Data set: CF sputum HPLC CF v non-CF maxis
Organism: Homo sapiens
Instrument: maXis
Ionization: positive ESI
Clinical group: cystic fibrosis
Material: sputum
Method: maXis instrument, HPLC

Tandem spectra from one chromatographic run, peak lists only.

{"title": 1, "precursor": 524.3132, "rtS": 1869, "mzs": [106.0510, 155.0114, 173.0212, 184.0748, 185.0800, 339.2896, 340.2906, 341.3017, 352.2883, 387.2901], "intensities": [209, 236, 190, 157, 140, 999, 401, 143, 145, 150]}

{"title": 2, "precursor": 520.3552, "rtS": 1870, "mzs": [104.1068, 124.9972, 146.9833, 184.0732, 185.0757, 313.2702, 339.2893, 352.2838, 459.2477, 520.3483], "intensities": [453, 116, 344, 999, 143, 279, 451, 148, 155, 114]}

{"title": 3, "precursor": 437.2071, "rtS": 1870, "mzs": [142.9987, 163.0742, 231.0978, 254.9045, 259.0958, 303.1211, 304.1244, 377.0948, 405.1336, 405.1696], "intensities": [96, 109, 109, 113, 187, 999, 288, 100, 113, 105]}

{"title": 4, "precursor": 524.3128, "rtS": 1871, "mzs": [98.9850, 120.9646, 155.0127, 184.0731, 265.2529, 339.2894, 340.2921, 341.2943, 352.2834, 387.2883], "intensities": [120, 125, 165, 122, 134, 999, 316, 129, 158, 213]}

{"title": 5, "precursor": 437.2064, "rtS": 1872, "mzs": [229.0815, 238.0891, 259.0930, 302.0599, 302.1118, 303.1202, 304.1231, 305.1302, 373.0076, 435.2801], "intensities": [264, 110, 134, 106, 110, 999, 382, 187, 98, 203]}

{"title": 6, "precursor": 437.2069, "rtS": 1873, "mzs": [93.0576, 119.0797, 156.9956, 175.0407, 229.0824, 259.0945, 303.1186, 304.1263, 359.3917, 377.2393], "intensities": [97, 106, 106, 120, 147, 216, 999, 147, 101, 101]}

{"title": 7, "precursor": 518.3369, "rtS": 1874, "mzs": [104.1062, 146.9813, 184.0736, 206.0568, 241.0400, 313.2737, 314.2787, 459.2451, 460.2517, 469.1110], "intensities": [520, 656, 871, 139, 121, 999, 132, 677, 166, 187]}

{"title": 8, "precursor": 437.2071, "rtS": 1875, "mzs": [99.0504, 107.0490, 126.1009, 157.0615, 169.0458, 229.0798, 259.0906, 303.1194, 304.1206, 304.2127], "intensities": [85, 78, 99, 146, 102, 160, 262, 999, 156, 92]}

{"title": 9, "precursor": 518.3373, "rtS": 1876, "mzs": [104.1078, 105.1120, 146.9819, 147.9815, 184.0747, 185.0712, 257.2510, 313.2743, 314.2771, 459.2466], "intensities": [131, 103, 999, 68, 375, 84, 78, 422, 244, 197]}

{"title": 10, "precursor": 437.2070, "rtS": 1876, "mzs": [119.0862, 157.0653, 169.0453, 245.1471, 248.0850, 259.0940, 260.9839, 282.0675, 303.1191, 304.1208], "intensities": [122, 75, 143, 71, 85, 133, 99, 75, 999, 167]}

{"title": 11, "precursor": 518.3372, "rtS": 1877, "mzs": [104.1080, 146.9823, 184.0741, 239.2362, 260.2072, 313.2741, 314.2813, 459.2437, 460.2588, 461.2554], "intensities": [246, 999, 619, 69, 69, 956, 206, 457, 112, 112]}

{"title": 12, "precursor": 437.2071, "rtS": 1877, "mzs": [120.0875, 157.0628, 158.9663, 166.0402, 228.7554, 229.0789, 231.0937, 257.0675, 303.1194, 304.1202], "intensities": [94, 86, 90, 98, 94, 105, 109, 90, 999, 124]}

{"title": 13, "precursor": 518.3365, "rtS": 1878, "mzs": [104.1063, 146.9813, 147.9924, 158.9680, 184.0735, 185.0747, 313.2732, 314.2788, 459.2527, 460.2495], "intensities": [237, 999, 87, 85, 489, 89, 804, 193, 245, 129]}

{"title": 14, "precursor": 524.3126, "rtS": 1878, "mzs": [98.9847, 106.0505, 120.9643, 155.0103, 164.0063, 173.0199, 184.0755, 339.2887, 340.2934, 352.2839], "intensities": [97, 103, 121, 402, 115, 168, 189, 999, 123, 234]}

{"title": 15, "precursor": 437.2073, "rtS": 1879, "mzs": [120.0929, 167.1077, 229.0819, 252.9088, 259.0974, 302.8483, 303.1208, 304.1244, 371.1630, 393.3241], "intensities": [68, 71, 118, 91, 189, 83, 999, 174, 71, 71]}

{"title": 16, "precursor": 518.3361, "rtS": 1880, "mzs": [104.1073, 109.0993, 146.9820, 147.9830, 184.0734, 239.2401, 264.2696, 313.2744, 314.2788, 459.2476], "intensities": [221, 88, 999, 86, 545, 98, 75, 808, 186, 373]}

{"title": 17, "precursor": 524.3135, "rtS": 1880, "mzs": [106.0447, 121.1081, 135.1163, 155.0086, 173.0198, 247.2403, 265.2549, 339.2896, 340.2913, 352.2852], "intensities": [160, 210, 163, 283, 270, 226, 180, 999, 273, 170]}

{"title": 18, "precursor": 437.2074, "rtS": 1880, "mzs": [120.0881, 146.9821, 162.0780, 169.0485, 259.0932, 303.1207, 304.1253, 305.1331, 337.1337, 407.6626], "intensities": [64, 69, 64, 66, 180, 999, 277, 69, 89, 69]}

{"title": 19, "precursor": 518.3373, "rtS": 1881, "mzs": [104.1081, 146.9817, 147.9859, 184.0734, 239.2420, 257.2480, 313.2737, 314.2736, 459.2470, 460.2498], "intensities": [157, 999, 65, 589, 82, 81, 623, 188, 216, 109]}

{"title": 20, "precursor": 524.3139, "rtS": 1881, "mzs": [98.9812, 106.0496, 155.0090, 164.0072, 173.0197, 184.0742, 247.2421, 265.2523, 339.2911, 340.2919], "intensities": [199, 134, 226, 180, 205, 226, 199, 327, 999, 544]}

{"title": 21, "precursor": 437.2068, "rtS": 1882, "mzs": [107.0944, 119.0841, 146.9830, 157.0838, 229.0887, 237.0552, 259.0920, 303.1205, 304.1250, 337.1441], "intensities": [137, 131, 216, 226, 268, 184, 442, 999, 384, 163]}

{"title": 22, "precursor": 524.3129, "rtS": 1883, "mzs": [104.1076, 106.0499, 146.9828, 155.0116, 173.0204, 184.0761, 247.2435, 339.2889, 340.2930, 352.2847], "intensities": [74, 104, 67, 195, 172, 208, 78, 999, 174, 174]}

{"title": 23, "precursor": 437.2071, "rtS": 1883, "mzs": [108.0532, 149.0988, 157.0846, 159.0801, 169.0488, 227.2036, 229.0928, 259.0959, 303.1205, 304.1226], "intensities": [40, 40, 77, 42, 265, 42, 61, 277, 999, 177]}

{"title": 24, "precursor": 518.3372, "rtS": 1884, "mzs": [104.1077, 146.9824, 184.0730, 185.0741, 257.2472, 313.2733, 314.2780, 315.2886, 459.2472, 460.2519], "intensities": [128, 999, 430, 75, 77, 854, 142, 72, 471, 121]}

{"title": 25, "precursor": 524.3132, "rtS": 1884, "mzs": [106.0481, 120.9659, 155.0109, 173.0213, 184.0730, 186.0795, 265.2532, 339.2901, 340.2950, 352.2809], "intensities": [250, 113, 166, 197, 370, 122, 147, 999, 194, 113]}

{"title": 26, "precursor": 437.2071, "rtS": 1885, "mzs": [119.9862, 146.9806, 169.0468, 209.0756, 252.8836, 259.0947, 260.0982, 303.1197, 304.1224, 435.2623], "intensities": [49, 69, 65, 49, 49, 122, 90, 999, 259, 57]}

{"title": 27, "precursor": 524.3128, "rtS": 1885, "mzs": [106.0494, 155.0107, 156.0131, 173.0237, 184.0751, 265.2527, 339.2895, 340.2955, 341.2944, 352.2873], "intensities": [180, 193, 98, 128, 289, 153, 999, 184, 109, 138]}

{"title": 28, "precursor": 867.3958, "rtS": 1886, "mzs": [226.9508, 229.0172, 313.2673, 437.1913, 451.2510, 453.1668, 454.1724, 455.1704, 455.2819, 518.3371], "intensities": [64, 34, 38, 33, 49, 999, 324, 153, 37, 38]}

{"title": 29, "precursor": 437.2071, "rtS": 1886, "mzs": [146.9774, 169.0456, 177.0889, 229.0822, 231.1028, 259.0934, 260.0995, 277.1015, 303.1203, 304.1241], "intensities": [53, 97, 53, 77, 91, 235, 93, 67, 999, 172]}

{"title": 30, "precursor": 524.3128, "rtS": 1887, "mzs": [95.0864, 98.9830, 104.1098, 106.0521, 164.0098, 184.0746, 265.2513, 339.2896, 340.2904, 363.2905], "intensities": [117, 215, 111, 114, 98, 364, 144, 999, 301, 125]}
